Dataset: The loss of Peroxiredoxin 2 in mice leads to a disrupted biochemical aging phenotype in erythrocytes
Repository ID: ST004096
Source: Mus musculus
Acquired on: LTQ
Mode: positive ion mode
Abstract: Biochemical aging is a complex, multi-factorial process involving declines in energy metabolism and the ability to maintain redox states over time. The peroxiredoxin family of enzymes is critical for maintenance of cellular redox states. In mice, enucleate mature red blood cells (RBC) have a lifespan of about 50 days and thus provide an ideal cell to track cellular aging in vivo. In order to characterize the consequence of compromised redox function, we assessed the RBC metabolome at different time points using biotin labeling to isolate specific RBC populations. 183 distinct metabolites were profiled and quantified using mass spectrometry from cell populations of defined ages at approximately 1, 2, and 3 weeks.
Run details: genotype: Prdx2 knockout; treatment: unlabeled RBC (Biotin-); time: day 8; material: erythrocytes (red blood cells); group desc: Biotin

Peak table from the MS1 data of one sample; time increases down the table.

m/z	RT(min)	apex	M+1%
453.4	5.52	7.6e4	-
152.1	5.52	6.5e4	-
610.4	5.52	4.8e4	-
476.3	5.52	4.6e4	-
515.4	5.52	2.9e4	-
286.2	5.52	2.9e4	-
671.6	5.52	2.2e4	-
188.1	5.52	3.2e4	-
664.5	5.52	3.0e4	-
790.6	5.52	3.0e4	-
775.5	5.52	2.9e4	-
786.5	5.52	2.4e4	-
706.4	5.52	2.3e4	-
746.4	5.53	8.5e4	64
484.2	5.53	8.4e4	49
404.1	5.53	5.7e4	-
856.5	5.53	5.6e4	68
722.2	5.53	5.1e4	-
634.4	5.53	4.6e4	-
638.2	5.53	4.5e4	-
750.7	5.53	3.8e4	-
777.8	5.53	3.8e4	-
313.3	5.53	3.7e4	-
903.6	5.53	3.5e4	84
798.4	5.53	3.4e4	-
681.6	5.53	3.2e4	-
776.4	5.53	3.0e4	-
688.3	5.53	3.0e4	-
732.4	5.53	2.9e4	-
808.3	5.53	2.4e4	-
779.1	5.53	2.1e4	-
619.5	5.53	2.0e4	-
697.3	5.53	1.7e4	-
662.1	5.53	1.3e4	-
368.3	5.54	7.5e4	-
435.5	5.54	6.9e4	-
344.1	5.54	5.9e4	-
760.4	5.54	5.7e4	37
594.3	5.54	5.2e4	59
858.8	5.54	4.7e4	-
317.3	5.54	4.7e4	-
600.2	5.54	3.3e4	-
628.2	5.54	3.1e4	-
644.3	5.54	3.1e4	-
514.1	5.54	3.0e4	-
724.5	5.54	2.8e4	-
735.9	5.54	2.2e4	-
738.8	5.54	2.1e4	-
709.1	5.54	1.9e4	-
261.2	5.54	1.4e4	-
264.2	5.54	1.4e4	-
466.2	5.54	8.7e4	43
390.4	5.54	7.4e4	-
337.2	5.54	6.8e4	-
407.4	5.54	6.4e4	-
648.3	5.54	5.2e4	53
621.5	5.54	5.0e4	-
902.2	5.54	5.0e4	-
393.2	5.54	4.5e4	-
779.6	5.54	4.3e4	-
605.4	5.54	4.2e4	54
782.6	5.54	4.1e4	-
846.4	5.54	4.1e4	-
561.4	5.54	3.9e4	-
877.4	5.54	3.9e4	-
635.5	5.54	3.5e4	-
809.1	5.54	3.5e4	-
641.4	5.54	3.4e4	-
830.0	5.54	3.3e4	-
627.5	5.54	2.8e4	-
756.1	5.54	2.6e4	-
237.2	5.54	2.5e4	-
690.7	5.54	2.4e4	-
784.8	5.54	2.3e4	-
744.4	5.54	2.2e4	-
719.1	5.54	1.9e4	-
249.3	5.54	1.9e4	-
555.4	5.54	1.4e4	-
712.2	5.54	1.4e4	-
679.8	5.55	8.4e4	68
826.3	5.55	7.1e4	-
824.6	5.55	7.1e4	81
844.5	5.55	6.8e4	36
378.4	5.55	6.0e4	-
663.4	5.55	6.0e4	-
468.2	5.55	5.0e4	-
872.2	5.55	4.5e4	-
685.6	5.55	4.1e4	-
473.4	5.55	3.9e4	-
878.5	5.55	3.8e4	-
849.6	5.55	3.3e4	-
843.5	5.55	3.1e4	-
586.2	5.55	3.0e4	-
577.4	5.55	2.9e4	-
620.4	5.55	2.5e4	-
788.5	5.55	2.1e4	-
741.8	5.55	2.1e4	-
859.3	5.55	1.8e4	-
661.4	5.55	1.7e4	-
137.1	5.55	1.4e4	-
380.3	5.56	6.8e4	-
517.6	5.56	6.3e4	-
512.3	5.56	5.9e4	-
828.0	5.56	4.8e4	-
342.2	5.56	4.0e4	-
876.3	5.56	3.8e4	-
773.3	5.56	3.0e4	76
492.4	5.56	2.8e4	-
782.1	5.56	2.4e4	-
717.9	5.56	1.9e4	-
665.5	5.56	8.6e4	63
341.2	5.56	7.1e4	-
810.2	5.56	7.1e4	-
486.2	5.56	6.5e4	32
385.3	5.56	5.8e4	-
407.1	5.56	4.0e4	-
667.3	5.56	3.9e4	-
861.3	5.56	3.0e4	-
662.5	5.56	3.0e4	-
400.2	5.56	3.0e4	-
564.3	5.56	3.0e4	-
671.5	5.56	2.6e4	-
758.4	5.56	2.0e4	-
736.7	5.56	2.0e4	-
789.4	5.56	1.8e4	-
575.5	5.56	1.7e4	-
294.3	5.56	1.6e4	-
328.2	5.57	7.8e4	-
558.1	5.57	7.0e4	-
869.6	5.57	6.0e4	-
871.0	5.57	5.1e4	-
451.6	5.57	3.2e4	-
540.3	5.57	3.0e4	-
488.2	5.57	2.1e4	-
153.2	5.57	1.9e4	-
668.1	5.58	5.5e4	-
409.3	5.58	5.4e4	-
665.3	5.58	4.6e4	-
832.7	5.58	4.0e4	57
863.3	5.58	4.0e4	-
827.1	5.58	4.0e4	-
785.9	5.58	3.8e4	-
491.4	5.58	3.6e4	-
508.2	5.58	3.4e4	-
802.3	5.58	3.4e4	-
842.1	5.58	3.3e4	-
352.3	5.58	3.1e4	-
580.4	5.58	2.8e4	-
311.3	5.58	2.7e4	-
862.5	5.58	2.7e4	-
422.3	5.58	2.5e4	-
622.3	5.58	2.3e4	-
626.2	5.58	2.2e4	-
882.0	5.58	1.3e4	-
498.2	5.58	9.0e4	-
502.3	5.58	6.0e4	-
392.1	5.58	5.0e4	-
271.4	5.58	4.8e4	-
695.7	5.58	4.7e4	-
351.3	5.58	4.1e4	-
801.8	5.58	2.5e4	-
612.2	5.58	2.4e4	-
800.5	5.58	2.3e4	-
551.8	5.58	2.0e4	-
759.4	5.58	1.5e4	-
694.4	5.59	9.0e4	-
809.6	5.59	3.3e4	-
228.2	5.59	3.3e4	-
272.2	5.59	2.8e4	-
258.1	5.59	2.3e4	-
134.1	5.59	2.1e4	-
781.5	5.59	2.0e4	-
634.0	5.59	1.6e4	-
814.5	5.60	4.8e4	-
822.5	5.60	4.4e4	-
556.1	5.60	4.2e4	-
679.5	5.60	4.0e4	-
696.5	5.60	4.0e4	70
699.8	5.60	3.2e4	-
404.3	5.60	2.4e4	-
436.6	5.60	1.7e4	-
254.2	5.60	1.6e4	-
783.7	5.60	1.6e4	-
918.0	5.60	1.5e4	-
265.2	5.60	1.5e4	-
875.3	5.60	1.3e4	-
650.4	5.60	8.8e4	65
411.2	5.60	8.0e4	-
477.9	5.60	7.7e4	45
697.0	5.60	5.7e4	-
672.5	5.60	4.6e4	-
494.3	5.60	3.6e4	-
649.7	5.60	3.5e4	-
767.5	5.60	2.6e4	-
680.8	5.60	2.2e4	-
670.5	5.60	2.0e4	-
730.5	5.60	1.9e4	-
883.4	5.60	1.4e4	-
811.8	5.61	5.8e4	-
793.4	5.61	1.9e4	-
511.2	5.61	1.8e4	-
724.0	5.62	6.8e4	-
636.0	5.62	3.8e4	-
124.1	5.62	3.2e4	-
682.0	5.62	2.1e4	-
233.1	5.62	2.0e4	-
880.1	5.62	1.9e4	-
684.5	5.62	1.9e4	-
738.4	5.62	1.7e4	-
275.3	5.62	1.6e4	-
550.2	5.62	1.5e4	-
219.1	5.62	1.2e4	-
744.7	5.62	1.1e4	-
708.5	5.62	5.4e4	-
706.6	5.62	2.7e4	-
630.2	5.62	2.5e4	-
714.6	5.62	1.7e4	-
850.1	5.63	5.4e4	-
764.2	5.63	5.1e4	-
570.3	5.63	4.4e4	-
849.0	5.63	3.3e4	-
614.3	5.63	3.0e4	-
728.7	5.63	2.8e4	-
262.1	5.63	1.9e4	-
493.5	5.63	1.8e4	-
510.4	5.63	1.4e4	-
539.5	5.63	7.3e4	-
754.4	5.63	4.6e4	-
526.4	5.63	4.5e4	-
538.2	5.63	2.3e4	-
543.4	5.63	2.1e4	-
264.2	5.63	1.8e4	-
748.7	5.63	1.6e4	-
742.6	5.63	1.4e4	-
725.8	5.64	7.6e4	-
511.7	5.64	6.0e4	-
894.4	5.64	5.3e4	-
765.2	5.64	4.0e4	-
507.5	5.64	3.1e4	-
541.3	5.64	2.8e4	-
609.7	5.64	2.6e4	-
693.4	5.64	2.5e4	-
193.2	5.64	1.7e4	-
914.7	5.64	1.7e4	-
909.7	5.64	1.7e4	-
891.2	5.65	9.0e4	-
256.3	5.65	6.3e4	-
468.2	5.65	3.2e4	-
567.9	5.65	2.8e4	-
487.6	5.65	2.8e4	-
879.5	5.65	2.8e4	-
903.6	5.65	2.4e4	-
757.9	5.65	6.4e4	-
532.4	5.65	5.2e4	-
737.9	5.65	3.7e4	-
778.2	5.65	3.5e4	-
123.1	5.65	2.2e4	-
554.2	5.65	2.1e4	-
568.6	5.65	2.0e4	-
673.6	5.65	1.8e4	-
952.8	5.65	1.6e4	-
137.1	5.65	1.6e4	-
623.5	5.65	1.3e4	-
411.4	5.66	9.0e4	-
737.3	5.66	6.6e4	-
350.3	5.66	5.6e4	-
234.1	5.66	5.2e4	-
195.1	5.66	5.0e4	-
379.3	5.66	3.9e4	-
717.2	5.66	3.5e4	-
913.5	5.66	3.5e4	-
159.1	5.66	3.1e4	-
528.2	5.66	2.7e4	-
793.7	5.66	2.6e4	-
800.4	5.66	2.4e4	-
907.8	5.66	2.3e4	-
236.1	5.66	1.9e4	-
536.0	5.66	1.3e4	-
222.1	5.66	1.3e4	-
200.9	5.67	8.0e4	-
166.1	5.67	5.2e4	-
210.1	5.67	5.1e4	-
313.1	5.67	5.0e4	-
335.3	5.67	5.0e4	-
168.1	5.67	4.4e4	-
901.9	5.67	3.8e4	-
678.4	5.67	3.7e4	-
666.3	5.67	3.7e4	-
747.4	5.67	3.5e4	-
715.7	5.67	3.2e4	-
735.6	5.67	2.7e4	-
314.2	5.67	2.6e4	-
529.6	5.67	2.6e4	-
638.2	5.67	2.3e4	-
176.1	5.67	2.0e4	-
282.3	5.67	6.6e4	-
478.0	5.67	6.6e4	-
435.9	5.67	6.2e4	-
492.1	5.67	5.9e4	-
172.3	5.67	5.3e4	-
299.2	5.67	4.9e4	-
722.5	5.67	4.6e4	-
378.3	5.67	4.4e4	-
786.5	5.67	4.4e4	-
325.3	5.67	4.3e4	-
720.1	5.67	3.6e4	-
760.4	5.67	3.6e4	-
773.5	5.67	3.5e4	-
887.3	5.67	3.3e4	-
380.2	5.67	3.0e4	-
178.2	5.67	2.9e4	-
799.6	5.67	2.9e4	-
444.7	5.67	2.8e4	-
404.5	5.67	2.3e4	-
276.1	5.67	1.9e4	-
688.4	5.67	1.9e4	-
430.3	5.67	1.7e4	-
744.4	5.68	5.6e4	-
304.1	5.68	5.4e4	-
853.6	5.68	4.4e4	-
363.2	5.68	4.4e4	-
164.1	5.68	3.9e4	-
805.7	5.68	3.3e4	-
491.3	5.68	2.8e4	-
339.3	5.68	2.6e4	-
500.4	5.68	2.5e4	-
488.2	5.68	2.4e4	-
437.6	5.68	2.4e4	-
509.7	5.68	2.4e4	-
858.8	5.68	2.2e4	-
732.4	5.69	4.8e4	49
771.6	5.69	4.5e4	-
698.4	5.69	3.3e4	-
345.3	5.69	3.1e4	-
283.2	5.69	3.0e4	-
270.2	5.69	2.4e4	-
720.7	5.69	2.2e4	-
610.3	5.69	2.1e4	-
892.6	5.69	1.6e4	-
808.6	5.70	8.0e4	-
807.0	5.70	7.8e4	-
409.3	5.70	7.0e4	-
828.5	5.70	7.0e4	-
802.4	5.70	6.3e4	-
428.2	5.70	6.2e4	-
323.2	5.70	5.9e4	-
848.5	5.70	5.7e4	-
794.5	5.70	5.7e4	-
393.2	5.70	5.6e4	-
679.8	5.70	5.5e4	-
850.5	5.70	5.3e4	-
855.4	5.70	5.3e4	63
772.7	5.70	5.2e4	-
801.3	5.70	5.0e4	-
785.2	5.70	5.0e4	-
104.2	5.70	4.9e4	-
878.5	5.70	4.8e4	-
832.4	5.70	4.7e4	-
328.3	5.70	4.3e4	-
403.4	5.70	4.2e4	-
322.3	5.70	4.2e4	-
758.9	5.70	4.1e4	-
830.5	5.70	4.0e4	-
791.4	5.70	4.0e4	-
757.5	5.70	3.8e4	-
716.2	5.70	3.6e4	-
858.4	5.70	3.2e4	-
871.7	5.70	3.1e4	-
608.3	5.70	3.0e4	-
769.5	5.70	2.9e4	-
190.1	5.70	2.8e4	-
775.7	5.70	2.8e4	-
348.1	5.70	2.8e4	-
902.5	5.70	2.7e4	-
870.0	5.70	2.7e4	-
699.5	5.70	2.6e4	-
289.2	5.70	2.6e4	-
611.3	5.70	2.5e4	-
667.4	5.70	2.5e4	-
598.3	5.70	2.5e4	-
333.2	5.70	2.5e4	-
405.2	5.70	2.3e4	-
381.2	5.70	2.3e4	-
508.5	5.70	2.2e4	-
260.2	5.70	2.2e4	-
277.3	5.70	2.2e4	-
272.2	5.70	2.2e4	-
573.9	5.70	2.0e4	-
216.2	5.70	1.9e4	-
578.5	5.70	1.8e4	-
609.7	5.70	1.7e4	-
586.3	5.70	1.5e4	-
676.4	5.70	5.8e4	57
490.2	5.70	4.2e4	-
482.2	5.70	4.2e4	-
703.6	5.70	3.7e4	-
255.2	5.70	2.9e4	-
743.5	5.70	2.9e4	-
902.2	5.70	2.9e4	-
341.3	5.70	2.7e4	-
